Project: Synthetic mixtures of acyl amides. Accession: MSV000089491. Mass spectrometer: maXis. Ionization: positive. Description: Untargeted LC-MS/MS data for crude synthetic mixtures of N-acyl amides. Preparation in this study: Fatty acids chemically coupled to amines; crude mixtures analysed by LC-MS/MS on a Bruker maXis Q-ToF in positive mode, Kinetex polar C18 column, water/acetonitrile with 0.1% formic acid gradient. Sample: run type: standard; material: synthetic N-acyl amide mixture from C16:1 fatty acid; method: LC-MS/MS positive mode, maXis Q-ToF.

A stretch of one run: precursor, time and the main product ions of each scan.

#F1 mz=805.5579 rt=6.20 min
strong (>30%): 414.2729 415.2774
medium (5-30%): 156.0766 392.2914 393.2911 411.3388 412.3355 413.1702

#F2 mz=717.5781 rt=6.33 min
strong (>30%): 348.3013 370.2833
medium (5-30%): 349.3047 371.2864
weak (<5%): 95.0596 112.0864 350.3091 372.2899

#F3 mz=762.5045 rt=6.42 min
strong (>30%): 383.3270
medium (5-30%): 84.0808 147.1131 320.2953 384.3309
weak (<5%): 130.0869 321.2969 348.3012

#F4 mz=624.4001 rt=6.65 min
strong (>30%): 622.0280
medium (5-30%): 477.9871 540.0074
weak (<5%): 351.9599 393.9701 415.9715 455.9870 475.9911 541.0112 558.0151 578.3934

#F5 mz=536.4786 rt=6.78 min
strong (>30%): 294.2806 519.4537 536.4810
medium (5-30%): 110.0721 121.0994 193.1178 212.1651 213.1667 215.1178 226.1798 237.1117 295.2834 298.1611 364.3701 382.3847 518.4675 520.4604
weak (<5%): 163.0743 237.2230 291.1246 363.2155 534.3583

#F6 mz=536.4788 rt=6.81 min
strong (>30%): 294.2796 536.4793
medium (5-30%): 110.0708 212.1640 226.1811 295.2813 519.4565 520.4531
weak (<5%): 112.1129 155.1060 163.0749 213.1683 237.1094 282.2496 296.2859 300.2705 307.1145 308.2995 309.2999 518.4669

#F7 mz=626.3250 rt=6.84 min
strong (>30%): 372.1033 373.0886 390.1123 623.0297 626.3273
medium (5-30%): 123.0379 137.0586 177.0912 195.0967 209.0823 235.0566 239.1064 261.0328 263.0463 271.1280 287.0498 309.1354 316.1100 337.0765 344.1140 345.0918 355.0719 356.0750 374.0924 375.0868 391.1136 540.0002 541.0173 608.3129 624.0323

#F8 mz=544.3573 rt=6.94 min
strong (>30%): 338.2685 339.2731
medium (5-30%): 123.0402 292.2633 294.2801
weak (<5%): 123.1154 179.1081 212.1630 295.1519

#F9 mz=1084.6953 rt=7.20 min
strong (>30%): 126.0212 362.2362
medium (5-30%): 363.2382 364.2372
weak (<5%): 237.2194 406.1974

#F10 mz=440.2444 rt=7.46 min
strong (>30%): 204.0302 440.2452
medium (5-30%): 124.0442 205.0310 209.0784 339.1374
weak (<5%): 121.0618 159.0098 193.0801

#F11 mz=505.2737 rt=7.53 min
strong (>30%): 223.0535 269.0594
medium (5-30%): 206.0274 210.0216 224.0564 252.0322 270.0618
weak (<5%): 121.1001 181.0427 195.0346 207.0313 225.0520 234.0212 253.0349 271.0565

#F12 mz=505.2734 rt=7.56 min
strong (>30%): 223.0531 269.0591
medium (5-30%): 195.0318 206.0265 210.0229 252.0312 253.0337 270.0608 271.0574 503.3526
weak (<5%): 81.0689 95.0641 95.0844 123.0410 123.1177 137.0940 149.0061 164.0157 166.0329 181.0388 182.0265 183.0578 188.0689 194.0253 207.0308 219.2111 224.0584 225.0496 234.0246 237.2193 251.0499 441.3086
